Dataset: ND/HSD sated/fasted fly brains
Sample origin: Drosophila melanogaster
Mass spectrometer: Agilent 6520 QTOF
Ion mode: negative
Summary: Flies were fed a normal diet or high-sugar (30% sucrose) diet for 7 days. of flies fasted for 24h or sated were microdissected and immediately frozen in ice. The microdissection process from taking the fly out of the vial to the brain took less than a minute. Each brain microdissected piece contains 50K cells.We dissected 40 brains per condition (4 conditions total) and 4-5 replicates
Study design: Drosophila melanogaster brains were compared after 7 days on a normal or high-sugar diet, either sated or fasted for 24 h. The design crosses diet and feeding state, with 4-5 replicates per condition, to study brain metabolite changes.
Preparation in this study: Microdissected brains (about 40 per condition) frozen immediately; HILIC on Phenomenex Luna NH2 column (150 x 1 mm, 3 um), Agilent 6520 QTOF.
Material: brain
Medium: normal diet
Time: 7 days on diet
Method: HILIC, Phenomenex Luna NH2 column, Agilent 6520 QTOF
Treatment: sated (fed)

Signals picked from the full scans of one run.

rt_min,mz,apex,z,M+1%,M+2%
15.19,357.013,7.1e2,-,-,-
15.20,310.900,1.2e3,-,-,-
15.20,249.031,8.1e2,-,-,-
15.22,188.936,1.1e3,-,-,-
15.22,205.052,6.9e2,-,-,-
15.24,233.047,7.1e2,-,-,-
15.25,288.907,1.3e3,-,-,-
15.25,211.059,1.2e3,-,-,-
15.27,196.904,6.8e2,-,-,-
15.29,156.988,1.2e3,-,-,-
15.30,319.062,1.0e3,-,-,-
15.30,137.035,9.1e2,-,-,-
15.30,313.186,8.5e2,-,-,-
15.30,263.069,7.8e2,-,-,-
15.32,156.947,1.8e3,-,-,-
15.34,171.139,8.7e2,-,-,-
15.39,220.887,1.9e3,-,-,-
15.39,233.923,1.8e3,-,-,-
15.39,270.927,8.7e2,-,-,-
15.39,174.106,8.1e2,-,-,-
15.40,352.859,7.2e2,-,-,-
15.42,270.879,1.7e3,-,-,-
15.42,227.101,6.9e2,-,-,-
15.44,156.944,1.6e3,-,-,-
15.44,212.909,9.8e2,-,-,-
15.45,258.921,1.5e3,-,-,-
15.45,121.031,7.5e2,-,-,-
15.45,190.898,6.9e2,-,-,-
15.47,211.061,9.2e2,-,-,-
15.47,248.873,7.5e2,-,-,-
15.49,243.075,8.3e2,-,-,-
15.49,288.907,8.1e2,-,-,-
15.49,176.929,7.1e2,-,-,-
15.50,150.939,1.0e3,-,-,-
15.50,143.108,9.6e2,-,-,-
15.52,188.903,1.3e3,-,-,-
15.52,310.900,1.2e3,-,-,-
15.52,279.041,1.2e3,-,-,-
15.52,208.071,8.5e2,-,-,-
15.52,236.865,8.0e2,-,-,-
15.54,236.861,1.0e3,-,-,-
15.54,956.976,9.9e2,-,-,-
15.54,134.970,8.3e2,-,-,-
15.54,135.031,7.5e2,-,-,-
15.55,192.954,9.6e2,-,-,-
15.55,254.958,7.1e2,-,-,-
15.57,248.868,7.8e2,-,-,-
15.59,194.004,8.5e2,-,-,-
15.60,71.015,1.2e3,-,-,-
15.62,343.949,1.3e3,-,-,-
15.62,303.928,1.2e3,-,-,-
15.64,291.924,1.1e3,-,-,-
15.64,309.030,8.7e2,-,-,-
15.64,171.137,8.3e2,-,-,-
15.64,275.949,8.2e2,-,-,-
15.64,381.909,7.0e2,-,-,-
15.65,383.973,1.3e3,-,-,-
15.65,340.979,1.2e3,-,-,-
15.65,346.985,1.1e3,-,-,-
15.65,310.895,6.9e2,-,-,-
15.67,325.006,2.0e3,-,-,-
15.67,362.960,1.7e3,-,-,-
15.67,225.952,1.5e3,-,-,-
15.67,134.034,1.4e3,-,-,-
15.67,458.040,8.2e2,-,-,-
15.69,121.028,9.9e2,-,-,-
15.70,209.978,1.9e3,-,-,-
15.72,201.062,8.0e2,-,-,-
15.72,292.893,7.5e2,-,-,-
15.74,361.000,1.2e3,-,-,-
15.75,323.046,7.3e2,-,-,-
15.77,376.981,1.3e3,-,-,-
15.79,208.022,7.5e2,-,-,-
15.80,354.995,1.9e3,-,-,-
15.82,301.970,9.7e2,-,-,-
15.82,220.885,7.8e2,-,-,-
15.84,129.037,1.6e3,-,-,-
15.85,223.994,2.3e3,-,-,-
15.85,375.017,1.7e3,-,-,-
15.85,337.062,1.1e3,-,-,-
15.87,317.947,1.5e3,-,-,-
15.87,1000.926,1.1e3,-,-,-
15.87,554.018,8.8e2,-,-,-
15.89,578.008,1.6e3,1,24,-
15.89,847.112,1.1e3,-,-,-
15.89,371.012,1.1e3,-,-,-
15.89,562.031,7.4e2,-,-,-
15.90,406.966,2.2e3,-,-,-
15.90,395.920,8.0e2,-,-,-
15.92,102.056,2.2e3,-,-,-
15.92,397.987,1.6e3,1,26,-
15.92,131.081,9.7e2,-,-,-
15.92,357.965,8.0e2,-,-,-
15.92,204.003,7.4e2,-,-,-
15.92,576.001,7.0e2,-,-,-
15.92,330.105,6.9e2,-,-,-
15.94,317.944,1.7e3,-,-,-
15.94,305.938,1.2e3,-,-,-
15.94,376.974,1.1e3,-,-,-
15.94,321.916,7.5e2,-,-,-
15.95,239.967,1.9e3,-,-,-
15.95,129.035,9.2e2,-,-,-
15.95,289.963,8.7e2,-,-,-
15.97,270.875,7.9e2,-,-,-
15.99,258.919,9.6e2,-,-,-
16.00,212.911,8.5e2,-,-,-
16.00,319.053,7.2e2,-,-,-
16.04,152.932,6.6e2,-,-,-
16.05,176.980,8.9e2,-,-,-
16.09,317.945,8.5e2,-,-,-
16.10,176.983,7.2e2,-,-,-
16.15,270.880,1.5e3,-,-,-
16.15,201.065,7.4e2,-,-,-
16.17,194.939,8.7e2,-,-,-
16.17,196.910,7.8e2,-,-,-
16.19,310.897,1.1e3,-,-,-
16.20,156.943,1.2e3,-,-,-
16.20,131.082,1.1e3,-,-,-
16.20,192.955,9.7e2,-,-,-
16.20,214.907,8.0e2,-,-,-
16.24,211.059,7.8e2,-,-,-
16.24,134.934,7.1e2,-,-,-
16.25,204.912,1.0e3,-,-,-
16.27,141.017,1.2e3,-,-,-
16.27,230.863,6.8e2,-,-,-
16.27,247.043,6.8e2,-,-,-
16.29,235.183,7.3e2,-,-,-
16.29,201.062,7.0e2,-,-,-
16.32,258.921,1.5e3,-,-,-
16.34,310.901,1.1e3,-,-,-
16.34,168.030,8.2e2,-,-,-
16.34,691.975,7.7e2,-,-,-
16.35,114.926,1.9e3,-,-,-
16.35,234.922,1.1e3,-,-,-
16.35,190.899,1.0e3,-,-,-
16.37,270.872,1.3e3,-,-,-
16.37,235.178,7.1e2,-,-,-
16.37,352.855,6.9e2,-,-,-
16.37,257.925,6.7e2,-,-,-
16.39,176.980,7.3e2,-,-,-
16.40,192.902,2.0e3,-,-,-
16.42,236.861,2.2e3,-,-,-
16.42,194.937,1.0e3,-,-,-
16.45,208.932,8.2e2,-,-,-
16.45,288.908,8.2e2,-,-,-
16.47,188.903,2.0e3,-,-,-
16.47,156.941,1.2e3,-,-,-
16.47,176.045,1.1e3,-,-,-
16.47,134.932,8.0e2,-,-,-
16.47,211.058,7.8e2,-,-,-
16.49,212.909,9.2e2,-,-,-
16.50,230.859,7.1e2,-,-,-
16.52,370.865,8.3e2,-,-,-
16.55,140.937,9.2e2,-,-,-
16.55,288.906,9.1e2,-,-,-
16.57,248.869,1.5e3,-,-,-
16.57,277.085,8.2e2,-,-,-
16.59,196.910,8.4e2,-,-,-
16.59,276.855,6.7e2,-,-,-
16.60,344.039,1.5e3,-,-,-
16.62,60.994,7.0e2,-,-,-
16.64,257.922,6.7e2,-,-,-
16.65,270.876,1.3e3,-,-,-
16.70,214.916,9.4e2,-,-,-
16.70,192.952,7.9e2,-,-,-
16.70,152.930,7.0e2,-,-,-
16.72,310.900,2.0e3,-,-,-
16.72,270.930,7.4e2,-,-,-
16.74,138.941,2.1e3,-,-,-
16.75,248.971,1.5e3,-,-,-
16.75,134.970,8.7e2,-,-,-
16.75,230.857,8.4e2,-,-,-
16.77,370.868,8.7e2,-,-,-
16.80,174.955,2.3e3,-,-,-
16.82,204.914,9.7e2,-,-,-
16.82,194.937,9.3e2,-,-,-
16.82,293.082,8.8e2,-,-,-
16.84,275.123,1.6e3,-,-,-
16.84,154.061,1.0e3,-,-,-
16.87,131.080,6.9e2,-,-,-
16.89,173.105,1.9e3,-,-,-
16.89,217.082,1.2e3,-,-,-
16.90,173.103,2.0e3,-,-,-
16.90,214.908,8.0e2,-,-,-
16.90,192.955,8.0e2,-,-,-
16.92,176.043,7.6e2,-,-,-
16.92,283.265,7.4e2,-,-,-
16.94,236.862,1.3e3,-,-,-
17.02,255.232,1.3e3,-,-,-
17.04,445.052,1.7e3,-,-,-
17.04,312.059,1.1e3,-,-,-
17.04,150.938,1.1e3,-,-,-
17.04,156.985,7.6e2,-,-,-
17.05,396.865,1.1e3,-,-,-
17.05,288.120,9.7e2,-,-,-
17.07,152.931,6.7e2,-,-,-
17.09,294.888,9.5e2,-,-,-
17.09,308.838,7.0e2,-,-,-
17.10,176.045,7.2e2,-,-,-
17.12,247.042,8.7e2,-,-,-
17.14,248.872,1.0e3,-,-,-
17.17,270.881,1.4e3,-,-,-
17.19,230.858,7.3e2,-,-,-
17.24,140.011,1.5e3,-,-,-
17.24,255.235,9.2e2,-,-,-
17.24,983.995,7.3e2,-,-,-
17.29,249.021,7.7e2,-,-,-
17.30,121.031,8.5e2,-,-,-
17.30,691.974,7.8e2,-,-,-
17.34,155.947,2.1e3,-,-,-
17.34,156.945,1.8e3,-,-,-
17.35,137.935,6.8e2,-,-,-
17.39,194.938,1.4e3,-,-,-
17.39,212.910,8.6e2,-,-,-
17.44,146.046,8.1e2,-,-,-
17.49,236.865,7.6e2,-,-,-
17.50,196.908,8.5e2,-,-,-
17.54,270.878,1.1e3,-,-,-
17.55,171.137,7.7e2,-,-,-
17.55,372.869,7.0e2,-,-,-
17.57,192.954,7.9e2,-,-,-
17.60,214.915,1.4e3,-,-,-
17.60,150.943,7.5e2,-,-,-
17.62,174.956,2.3e3,-,-,-
17.62,192.902,1.8e3,-,-,-
17.62,274.881,1.5e3,-,-,-
17.62,220.887,9.5e2,-,-,-
17.62,121.030,7.2e2,-,-,-
17.62,325.020,6.9e2,-,-,-
17.65,270.884,1.4e3,-,-,-
17.67,143.106,7.7e2,-,-,-
17.69,248.972,1.1e3,-,-,-
17.69,311.901,9.2e2,-,-,-
17.70,207.071,2.0e3,-,-,-
17.70,171.007,9.6e2,-,-,-
17.72,247.045,7.6e2,-,-,-
17.75,397.863,6.9e2,-,-,-
17.79,372.869,6.8e2,-,-,-
17.80,276.972,2.2e3,-,-,-
17.80,241.015,1.4e3,-,-,-
17.80,74.008,7.0e2,-,-,-
17.82,260.998,1.7e3,-,-,-
17.82,241.012,1.3e3,-,-,-
17.82,257.924,7.8e2,-,-,-
17.84,396.868,1.6e3,-,-,-
17.84,151.984,1.3e3,-,-,-
17.87,240.019,1.4e3,-,-,-
17.89,116.961,1.6e3,-,-,-
17.90,414.867,6.7e2,-,-,-
17.94,442.866,8.2e2,-,-,-
17.94,141.015,8.0e2,-,-,-
17.95,248.969,1.2e3,-,-,-
17.99,311.902,1.0e3,-,-,-
18.05,414.874,7.9e2,-,-,-
18.05,1030.003,6.9e2,-,-,-
18.05,137.936,6.7e2,-,-,-
18.07,274.880,1.8e3,-,-,-
18.07,270.886,1.1e3,-,-,-
18.07,691.979,7.9e2,-,-,-
18.07,268.901,6.6e2,-,-,-
18.10,352.858,2.1e3,-,-,-
18.10,196.904,1.1e3,-,-,-
18.12,311.904,1.1e3,-,-,-
18.12,257.924,8.7e2,-,-,-
18.14,430.835,1.3e3,-,-,-
18.14,283.260,7.9e2,-,-,-
18.14,325.017,7.2e2,-,-,-
18.14,444.864,7.0e2,-,-,-
18.17,283.265,8.6e2,-,-,-
18.19,293.891,1.8e3,-,-,-
18.19,1000.922,1.0e3,-,-,-
18.19,691.974,9.1e2,-,-,-
18.19,371.867,8.1e2,-,-,-
18.19,353.859,7.3e2,-,-,-
18.20,1041.036,1.2e3,-,-,-
18.20,289.912,6.9e2,-,-,-
18.20,372.865,6.8e2,-,-,-
18.27,214.914,1.8e3,-,-,-
18.27,150.940,9.5e2,-,-,-
18.27,270.883,9.3e2,-,-,-
18.29,196.907,1.1e3,-,-,-
18.29,365.890,9.0e2,-,-,-
18.29,346.880,7.3e2,-,-,-
18.30,287.911,1.6e3,-,-,-
18.30,188.904,7.0e2,-,-,-
18.34,414.870,9.5e2,-,-,-
18.37,366.886,1.8e3,-,-,-
18.37,442.867,1.3e3,-,-,-
18.42,294.086,9.9e2,-,-,-
18.42,150.935,9.2e2,-,-,-
18.42,272.088,7.3e2,-,-,-
18.44,294.083,1.2e3,-,-,-
18.44,321.087,1.1e3,-,-,-
18.44,475.840,8.4e2,-,-,-
18.47,294.889,1.6e3,-,-,-
18.50,490.798,6.7e2,-,-,-
18.52,398.863,1.1e3,-,-,-
18.54,338.893,9.7e2,-,-,-
18.55,146.046,1.1e3,-,-,-
18.55,209.934,6.7e2,-,-,-
18.57,412.824,1.8e3,-,-,-
18.57,534.808,1.7e3,-,-,-
18.57,196.903,1.3e3,-,-,-
18.57,257.924,1.2e3,-,-,-
18.57,518.849,9.4e2,-,-,-
18.57,365.886,7.9e2,-,-,-
18.59,207.069,2.1e3,-,-,-
18.59,335.902,1.9e3,-,-,-
18.59,156.946,1.7e3,-,-,-
18.59,312.901,1.6e3,-,-,-
18.59,274.881,1.5e3,-,-,-
18.59,395.869,1.3e3,-,-,-
18.59,440.872,9.9e2,-,-,-
18.59,473.843,9.4e2,-,-,-
18.59,259.920,7.7e2,-,-,-
18.59,114.925,6.8e2,-,-,-
18.59,152.931,6.7e2,-,-,-
18.60,476.842,1.1e3,-,-,-
18.60,255.234,1.0e3,-,-,-
18.62,311.037,1.9e3,-,-,-
18.62,296.037,1.9e3,-,-,-
18.62,399.056,9.9e2,-,-,-
18.62,535.807,7.9e2,-,-,-
18.62,208.067,7.1e2,-,-,-
18.64,297.024,2.1e3,-,-,-
18.64,296.041,2.0e3,-,-,-
18.65,267.016,8.5e2,-,-,-
18.65,573.285,7.0e2,-,-,-
18.67,316.149,1.9e3,-,-,-
18.67,455.249,1.8e3,-,-,-
18.67,194.939,1.5e3,-,-,-
18.67,414.870,1.5e3,-,-,-
18.67,456.832,1.2e3,-,-,-
18.67,472.242,9.6e2,-,-,-
18.67,461.193,9.5e2,-,-,-
18.67,387.185,9.4e2,-,-,-
18.67,502.249,8.3e2,-,-,-
18.67,518.240,7.2e2,-,-,-
18.67,444.208,7.0e2,-,-,-
18.69,247.096,2.3e3,-,-,-
18.69,458.224,2.0e3,-,-,-
18.69,431.211,1.4e3,-,-,-
18.69,372.212,1.4e3,-,-,-
18.69,417.200,1.4e3,-,-,-
18.69,403.185,1.3e3,-,-,-
18.69,373.179,1.3e3,-,-,-
18.69,445.222,1.1e3,-,-,-
18.69,457.224,1.1e3,-,-,-
18.69,313.051,1.1e3,-,-,-
18.69,475.842,1.1e3,-,-,-
18.69,459.236,1.0e3,-,-,-
18.69,447.204,1.0e3,-,-,-
18.69,388.177,9.9e2,-,-,-
18.69,260.129,9.7e2,-,-,-
18.69,504.232,9.6e2,-,-,-
18.69,489.225,9.2e2,-,-,-
18.69,1030.012,8.2e2,-,-,-
18.69,488.238,7.5e2,-,-,-
18.69,229.084,6.7e2,-,-,-
18.70,233.078,2.1e3,-,-,-
18.70,332.147,2.1e3,-,-,-
18.70,376.141,2.0e3,-,-,-
18.70,360.174,1.7e3,-,-,-
18.70,359.165,1.6e3,-,-,-
18.70,164.012,1.6e3,-,-,-
18.70,366.983,1.3e3,-,-,-
18.70,460.209,9.5e2,-,-,-
18.72,275.091,1.8e3,-,-,-
18.72,128.035,1.1e3,-,-,-
18.74,425.980,9.1e2,-,-,-
18.77,144.066,1.0e3,-,-,-
18.77,504.078,8.7e2,-,-,-
18.77,335.899,8.2e2,-,-,-
18.77,305.080,7.5e2,-,-,-
18.77,365.986,7.3e2,-,-,-
18.80,71.015,1.8e3,-,-,-
18.80,880.022,1.4e3,-,-,-
18.82,132.032,1.9e3,-,-,-
18.82,387.043,1.3e3,-,-,-
18.82,369.988,9.0e2,-,-,-
18.84,70.032,6.6e2,-,-,-
18.85,112.041,1.9e3,-,-,-
18.85,59.015,1.5e3,-,-,-
18.87,503.962,1.1e3,-,-,-
18.92,335.908,7.0e2,-,-,-
18.94,73.038,1.8e3,-,-,-
18.99,279.047,2.0e3,-,-,-
18.99,329.044,1.6e3,-,-,-
18.99,155.957,1.3e3,-,-,-
18.99,239.003,8.8e2,-,-,-
18.99,453.227,8.0e2,-,-,-
19.00,194.951,1.2e3,-,-,-
19.00,392.957,1.2e3,-,-,-
19.00,474.853,8.5e2,-,-,-
19.02,462.945,8.3e2,-,-,-
19.02,315.979,7.7e2,-,-,-
19.02,135.035,7.6e2,-,-,-
19.02,176.996,7.0e2,-,-,-
19.04,318.989,1.5e3,-,-,-
19.04,386.978,7.3e2,-,-,-
